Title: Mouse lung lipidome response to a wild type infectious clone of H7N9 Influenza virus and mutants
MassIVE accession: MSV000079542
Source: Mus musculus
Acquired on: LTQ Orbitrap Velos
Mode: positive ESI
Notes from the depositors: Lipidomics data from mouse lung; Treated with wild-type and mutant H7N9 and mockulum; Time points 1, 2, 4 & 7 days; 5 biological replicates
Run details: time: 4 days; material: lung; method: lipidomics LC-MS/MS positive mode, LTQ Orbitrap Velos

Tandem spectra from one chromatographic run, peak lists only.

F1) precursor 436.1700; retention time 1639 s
strong (>30%): 387.108 391.197 419.125
medium (5-30%): 236.974 238.994 418.482
weak (<5%): 100.064 237.986 324.925 373.239 386.213 417.321

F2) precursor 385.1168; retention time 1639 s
strong (>30%): 163.061
medium (5-30%): 149.045 181.071 237.079 281.051 297.046 299.062 324.327
weak (<5%): 103.076 133.050 147.065 167.055 283.030

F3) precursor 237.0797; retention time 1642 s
strong (>30%): 116.968 195.036 237.080
medium (5-30%): 134.979
weak (<5%): 152.989 223.064

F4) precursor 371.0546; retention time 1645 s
strong (>30%): 259.152 329.046 355.101
medium (5-30%): 129.003 147.089 195.074 241.159 268.773 295.078 311.194 353.206
weak (<5%): 252.963 283.072 287.111 313.113 325.309 326.282 329.973

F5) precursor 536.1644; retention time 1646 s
strong (>30%): 149.045 281.051 299.062 415.037
medium (5-30%): 167.055 221.084 223.064 239.095 326.966 341.018 344.976 359.029
weak (<5%): 147.066 225.043 297.084 318.146 355.069 503.106

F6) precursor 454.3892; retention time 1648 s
strong (>30%): 135.028 391.287
medium (5-30%): 95.120 409.267 436.339 437.349
weak (<5%): 117.138 153.085 351.405 373.300 383.130 390.113 394.311 412.278 418.455 419.297

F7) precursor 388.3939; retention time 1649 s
strong (>30%): 162.994 164.023 164.964 296.299 325.176 343.188 370.239 371.266
medium (5-30%): 100.053 123.078 166.038 227.128 267.062 283.070 284.125 285.115 342.261 352.366

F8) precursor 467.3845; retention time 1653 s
strong (>30%): 449.370
medium (5-30%): 313.292 404.371 406.772 407.378 409.287 411.218 421.420 422.313 431.521 450.301 459.146
weak (<5%): 155.095 295.266 349.222 390.333 408.352 423.400

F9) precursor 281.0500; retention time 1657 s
strong (>30%): 263.219
medium (5-30%): 105.026 123.135 125.069 137.121 179.208 183.174 207.219 221.182 223.129 235.253 238.983 245.170 253.189
weak (<5%): 139.069 205.195 211.217 225.131

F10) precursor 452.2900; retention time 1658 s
strong (>30%): 407.361 434.431
medium (5-30%): 389.298 406.718 416.476 433.415 435.346
weak (<5%): 111.072 262.099 265.228 279.223 295.150 317.137 374.230 392.471 408.470 409.415 410.320

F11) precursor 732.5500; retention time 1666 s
strong (>30%): 183.987
medium (5-30%): 547.285 632.119 714.487 715.588
weak (<5%): 421.439 494.323 496.378 551.517 591.456 595.449 634.692 658.301 669.428 672.689 673.493 674.643 702.412

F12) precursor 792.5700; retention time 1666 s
strong (>30%): 184.073
medium (5-30%): 185.077 465.238 509.201 607.558 651.459
weak (<5%): 135.930 186.078 231.197 341.306 412.073 427.942 549.084 606.556 632.593 709.792 763.033

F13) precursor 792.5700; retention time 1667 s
strong (>30%): 607.572 774.557
medium (5-30%): 605.669 606.624 651.463 756.564 792.565
weak (<5%): 184.080 608.467 652.535 669.655 674.465 692.594 694.637 695.568 749.473 760.529 775.455

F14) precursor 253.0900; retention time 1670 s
strong (>30%): 195.027 211.007 235.160
medium (5-30%): 111.131 139.101 141.084 169.001 193.137 197.093 207.211 217.235
weak (<5%): 123.040 149.145 155.178 175.160 177.011 179.150 236.063

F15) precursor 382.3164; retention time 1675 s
strong (>30%): 103.030 175.137 364.360
medium (5-30%): 337.369 365.272
weak (<5%): 194.132 252.103 269.223 281.196 291.361 294.296 319.095 322.240 325.248 339.052 340.237 347.314 354.302

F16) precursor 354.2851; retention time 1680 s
strong (>30%): 103.051 175.021 337.209
medium (5-30%): 267.000 336.346
weak (<5%): 294.312 309.179 318.080 319.186 339.040

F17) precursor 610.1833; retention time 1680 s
strong (>30%): 355.070
medium (5-30%): 149.045 221.084 239.095 266.999 281.051 285.010 299.062 311.295 400.985 415.037 418.996
weak (<5%): 147.065 167.055 184.074 225.043 344.976 425.328

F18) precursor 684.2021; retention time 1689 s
strong (>30%): 221.084 341.018 355.070 359.029 429.088
medium (5-30%): 149.045 167.055 223.064 225.043 239.095 281.051 285.010 299.062 400.984 418.994
weak (<5%): 295.102 324.986 475.004

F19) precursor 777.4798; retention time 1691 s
strong (>30%): 592.656 759.478
medium (5-30%): 184.066 341.188 392.475 413.376 557.318 591.842 631.248 636.558 647.433 653.559 679.568 689.422 716.386 717.543 741.528 760.534

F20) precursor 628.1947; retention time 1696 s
strong (>30%): 223.020 341.369 371.110
medium (5-30%): 207.036 342.375 355.145 445.209 592.347 593.159 610.628 611.334
weak (<5%): 269.101 389.064 392.469 564.505 565.516 583.533 609.702

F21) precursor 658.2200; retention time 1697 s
strong (>30%): 357.015 371.066 372.025 373.032 447.092 595.029
medium (5-30%): 207.033 208.981 223.012 223.988 224.971 355.040 356.029 445.083 446.113
weak (<5%): 373.837 391.051 431.163

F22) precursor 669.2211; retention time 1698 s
strong (>30%): 385.210 484.485 571.556 605.532 609.467 613.438 650.450 651.585 652.899
medium (5-30%): 195.042 341.416 402.279 447.087 539.391 549.588 612.181 624.597 635.555

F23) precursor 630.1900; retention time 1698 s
strong (>30%): 223.051 371.096 373.099 447.124 595.145
medium (5-30%): 224.110 225.058 342.346 345.323 355.188 357.134 372.126 392.338 445.087 446.222 594.247 612.479 613.300

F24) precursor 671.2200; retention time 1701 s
strong (>30%): 535.315 573.490 614.519 626.091 652.562 653.588 654.831
medium (5-30%): 194.953 269.280 279.170 498.459 522.523 572.531 591.284 609.458 615.383 638.255 645.373

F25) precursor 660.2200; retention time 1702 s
strong (>30%): 356.990 373.048 374.072 375.045 449.112 597.203
medium (5-30%): 206.934 222.970 223.987 224.975 356.039 357.990 359.030 371.092 372.064 447.128 448.123 596.248

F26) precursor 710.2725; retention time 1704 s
strong (>30%): 371.050 667.434 692.593
medium (5-30%): 223.031 276.063 341.359 525.427 569.518 593.170 612.514 625.542 646.750 647.586 665.592 666.650 678.459 691.664 693.653

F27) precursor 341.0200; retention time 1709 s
strong (>30%): 95.059 267.294 285.289 323.269 324.980
medium (5-30%): 81.083 83.098 109.112 111.099 123.142 137.087 209.145 249.186 278.199 281.251 299.352 305.326 326.075

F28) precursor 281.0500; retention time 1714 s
strong (>30%): 221.122 263.204
medium (5-30%): 105.022 123.078 179.142 207.084 223.026 235.225 239.069 245.296 253.304 264.131
weak (<5%): 117.116 125.156 137.130 181.183 221.934 223.878

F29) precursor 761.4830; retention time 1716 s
strong (>30%): 219.076
medium (5-30%): 183.939 576.522 632.256 687.846 688.493 743.609 744.449
weak (<5%): 203.055 219.890 283.035 432.092 504.210 505.177 506.149 520.093 575.879 589.443

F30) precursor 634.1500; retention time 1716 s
strong (>30%): 633.149 634.151
weak (<5%): 632.738 632.930 632.974 633.478 634.329 634.374 634.421

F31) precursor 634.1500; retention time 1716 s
strong (>30%): 634.147
weak (<5%): 493.527 599.352 615.509 616.521 617.505

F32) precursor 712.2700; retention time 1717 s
strong (>30%): 571.448 614.555 617.170 654.430 694.465
medium (5-30%): 439.510 458.348 467.912 474.165 501.366 518.471 527.489 631.505 649.535 651.172 652.490 676.526 695.439

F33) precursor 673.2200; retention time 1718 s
strong (>30%): 532.551 638.500 654.685 655.564
medium (5-30%): 309.168 399.450 531.531 541.452 574.616 578.430 585.101 596.292 597.512 613.389 627.497 637.437 656.476 657.166

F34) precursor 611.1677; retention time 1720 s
strong (>30%): 221.084 355.070 356.071 357.068
medium (5-30%): 149.045 222.085 223.081 239.094 281.052 283.049 285.009 286.011 287.007 299.063 301.060 346.976 402.982 417.035

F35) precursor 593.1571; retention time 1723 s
strong (>30%): 195.116 355.068 534.905 574.546 575.455 576.828
medium (5-30%): 184.033 371.111 399.255 401.424 449.266 487.332 512.522 533.483 548.292 556.909 561.326 584.837

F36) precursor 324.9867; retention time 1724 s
strong (>30%): 307.251
medium (5-30%): 151.198 179.221 265.187 266.015 267.118 268.209 269.307 279.233 280.245 283.132 306.371
weak (<5%): 209.081 251.212 259.267 283.986 297.321 308.281

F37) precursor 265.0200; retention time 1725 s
strong (>30%): 247.188
medium (5-30%): 109.069 123.152 148.971 153.176 163.113 181.225 191.135 194.968 201.964 205.166 206.969 209.154 223.193 229.283 237.195 246.311 248.199

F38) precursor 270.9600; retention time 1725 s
strong (>30%): 158.154
medium (5-30%): 159.158 253.161
weak (<5%): 100.901 143.908 246.203 260.925

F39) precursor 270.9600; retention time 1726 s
strong (>30%): 159.085 229.117 253.226
medium (5-30%): 110.049 113.097 136.966 155.050 175.191 183.060 197.134 211.137 215.169 225.161 230.097 235.197 252.218 254.277
weak (<5%): 193.111

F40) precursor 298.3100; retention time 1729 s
strong (>30%): 253.150 280.234 281.177 282.069
medium (5-30%): 199.054 239.158 240.257 241.179 256.219 262.257 263.290
weak (<5%): 189.234 210.125 226.890 237.213 255.090 257.070 282.845

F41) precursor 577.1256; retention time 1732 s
strong (>30%): 221.001 355.088 558.559 559.483
medium (5-30%): 265.280 281.042 320.865 369.102 371.162 415.022 489.182 516.529 517.407 518.980 521.157 533.632 541.464 560.503

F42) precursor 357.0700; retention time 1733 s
strong (>30%): 268.977
medium (5-30%): 115.033 245.110 267.010 267.957 286.984 298.964 339.136 340.993
weak (<5%): 113.140 133.086 227.077 283.114 296.224 297.118 311.298 315.260 340.168

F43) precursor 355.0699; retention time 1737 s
strong (>30%): 285.010 286.010
medium (5-30%): 266.999 267.999 269.978 355.070
weak (<5%): 91.057 268.978 340.039

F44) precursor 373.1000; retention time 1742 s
strong (>30%): 287.007 357.067
medium (5-30%): 116.968 187.096 195.036 196.039 197.040 268.996 270.977 283.263 285.010 286.010 301.059
weak (<5%): 301.823 318.098

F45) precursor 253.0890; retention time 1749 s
strong (>30%): 194.977 210.962 235.115
medium (5-30%): 111.149 123.131 139.089 165.205 176.818 179.154 193.098 197.181 207.169 217.224 236.066
weak (<5%): 125.148 137.142 141.123 169.015

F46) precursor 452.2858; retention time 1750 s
strong (>30%): 407.223 434.401
medium (5-30%): 151.055 389.245 392.306 416.285 435.403
weak (<5%): 258.236 276.997 295.015 322.365 350.764 367.236 394.212 394.819 408.344 410.461 433.741

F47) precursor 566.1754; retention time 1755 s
strong (>30%): 521.271
medium (5-30%): 223.049 281.129 297.057 299.055 371.034 372.161 392.296 425.386 461.072 468.516 503.120 506.394 520.180 530.552 547.663 548.474 549.548

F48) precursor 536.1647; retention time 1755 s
strong (>30%): 149.045 281.051 299.062 415.036
medium (5-30%): 167.055 221.084 223.063 239.094 326.965 341.018 344.976 359.028
weak (<5%): 100.112 147.066 225.042 297.084 355.069 503.106

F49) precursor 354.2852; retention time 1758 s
strong (>30%): 103.080 175.095
medium (5-30%): 267.003 337.250
weak (<5%): 163.188 175.826 222.209 285.009 294.232 296.346 297.149 309.271 318.344

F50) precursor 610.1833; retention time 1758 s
strong (>30%): 149.045 221.084 281.051 285.010 299.062 355.070
medium (5-30%): 167.055 225.043 239.095 266.999 326.967 344.976 400.985 415.036 418.995
weak (<5%): 147.065 184.073 268.981

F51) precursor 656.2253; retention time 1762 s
strong (>30%): 355.016 371.023 445.067
medium (5-30%): 206.962 222.965 593.064
weak (<5%): 240.993 280.997 296.996 371.971 389.030 392.238 429.035 577.107 638.364

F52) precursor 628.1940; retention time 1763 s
strong (>30%): 341.278 371.063
medium (5-30%): 222.956 269.165 342.242 355.079 445.152 564.638 565.560 583.491 592.974 609.676 610.526 611.395
weak (<5%): 203.150 505.192 567.469 570.596

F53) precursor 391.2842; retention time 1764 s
strong (>30%): 113.079 148.990 233.041 261.026 279.130
medium (5-30%): 71.077 85.121 141.074 166.992 251.171 289.158 373.309
weak (<5%): 99.107 127.115 247.157 275.155 307.283 328.255

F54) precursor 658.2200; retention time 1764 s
strong (>30%): 357.085 371.097 372.105 373.071 392.292 447.107 595.187
medium (5-30%): 207.027 222.989 224.082 224.976 267.107 355.094 356.089 445.250 446.142 517.515 640.406

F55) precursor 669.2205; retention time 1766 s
strong (>30%): 341.413 484.357 539.236 571.562 611.324 613.455 650.495 651.482
medium (5-30%): 385.226 397.251 564.410 593.425 605.574 606.564 609.460 624.216 626.986 634.380

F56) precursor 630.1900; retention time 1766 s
strong (>30%): 371.107 373.211 420.323 489.468 573.384 595.120 611.839 612.609 613.495
medium (5-30%): 223.018 224.092 345.350 372.199 392.286 549.353 567.312 574.490 585.425

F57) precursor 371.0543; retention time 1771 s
strong (>30%): 328.989 355.048
medium (5-30%): 129.057 147.030 194.987 241.092 259.149 294.999 311.179 353.098
weak (<5%): 203.085 269.039 312.902 325.287 326.329 328.320 352.238 354.184

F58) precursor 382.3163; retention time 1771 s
strong (>30%): 103.075
weak (<5%): 101.107 111.039 138.136 164.105 175.963 222.063 304.852 323.229 341.230 364.350

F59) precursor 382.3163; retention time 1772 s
strong (>30%): 103.077 175.097 364.295
medium (5-30%): 337.269 365.331
weak (<5%): 87.042 100.063 234.217 250.313 254.035 276.968 280.287 316.105 319.288 323.321 324.327 326.304 350.337

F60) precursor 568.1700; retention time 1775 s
strong (>30%): 505.423 522.372 523.248 550.434 551.414
medium (5-30%): 184.067 280.997 282.124 283.122 297.104 451.046 462.983 481.306 487.575 492.059 510.102 549.573 552.316

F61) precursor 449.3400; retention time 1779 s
strong (>30%): 404.340 431.351
medium (5-30%): 141.154 285.037 290.213 309.272 345.174 361.294 386.276 387.406 389.353 390.207 391.192 392.957 403.470 406.151 432.355 433.145

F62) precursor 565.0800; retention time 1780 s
strong (>30%): 371.008 547.438
medium (5-30%): 477.193 505.331 507.438 546.622 548.483
weak (<5%): 184.197 341.330 346.962 355.275 361.258 436.029 455.032 501.439 503.418 549.141 551.444

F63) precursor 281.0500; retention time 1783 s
strong (>30%): 221.108 263.139
medium (5-30%): 104.964 123.163 183.152 223.093 245.274 253.154 264.210
weak (<5%): 149.172 151.043 189.175 193.160 205.030 206.200 222.146 237.161 239.207

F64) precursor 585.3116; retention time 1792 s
strong (>30%): 195.021 522.365 525.288 567.373 568.466
medium (5-30%): 296.088 311.252 372.318 373.254 374.200 381.376 486.371 503.485 504.357 527.189 549.672 555.451 569.848

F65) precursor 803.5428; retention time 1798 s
strong (>30%): 184.073 413.265
medium (5-30%): 97.099 104.934 107.855 145.898 158.208 201.097 251.302 301.141 306.763 434.138 684.487 751.755
weak (<5%): 415.926 415.940

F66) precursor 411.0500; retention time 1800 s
strong (>30%): 217.018
medium (5-30%): 231.078 329.242
weak (<5%): 104.993 175.014 327.077 355.204 369.123

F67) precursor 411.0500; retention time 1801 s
strong (>30%): 216.966 355.207
medium (5-30%): 329.236 393.164
weak (<5%): 231.101 351.322 369.249 392.348

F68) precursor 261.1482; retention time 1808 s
strong (>30%): 187.153 243.174
medium (5-30%): 129.146 159.041 162.947 177.073 203.113 205.010 215.053 217.070 219.140 233.042 244.100
weak (<5%): 107.113 125.022 202.090 216.149 220.008

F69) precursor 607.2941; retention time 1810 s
strong (>30%): 413.281
medium (5-30%): 216.970 323.209
weak (<5%): 549.331 588.468 589.572

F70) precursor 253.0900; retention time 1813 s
strong (>30%): 195.018 211.038 235.176
medium (5-30%): 111.125 127.140 151.111 169.032 177.084 179.135 207.217 217.144 225.215 236.004
weak (<5%): 125.145 175.042 183.136 193.053 197.157

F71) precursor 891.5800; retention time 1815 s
strong (>30%): 706.731 804.747 861.716 873.516
medium (5-30%): 219.158 524.427 552.375 585.364 591.979 623.549 653.492 667.450 770.619 810.146 828.759 833.482 845.841 874.416

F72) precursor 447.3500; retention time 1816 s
strong (>30%): 141.057 289.024 307.101 431.078
medium (5-30%): 85.082 99.077 149.004 335.173 384.289 387.263 388.276 402.055 429.335 430.289
weak (<5%): 343.024 363.108 403.201 431.993

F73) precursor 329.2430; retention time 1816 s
strong (>30%): 98.984 329.243
medium (5-30%): 116.968 195.036 255.121 268.263
weak (<5%): 123.042 137.057 174.992 181.083 183.063 187.111 197.077 268.950

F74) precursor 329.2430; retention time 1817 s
strong (>30%): 250.964 252.984 329.242
medium (5-30%): 174.990 255.090 268.250 284.242 311.111
weak (<5%): 123.071 137.093 177.056 183.085 187.160 195.050 197.046 254.003 269.188 311.752
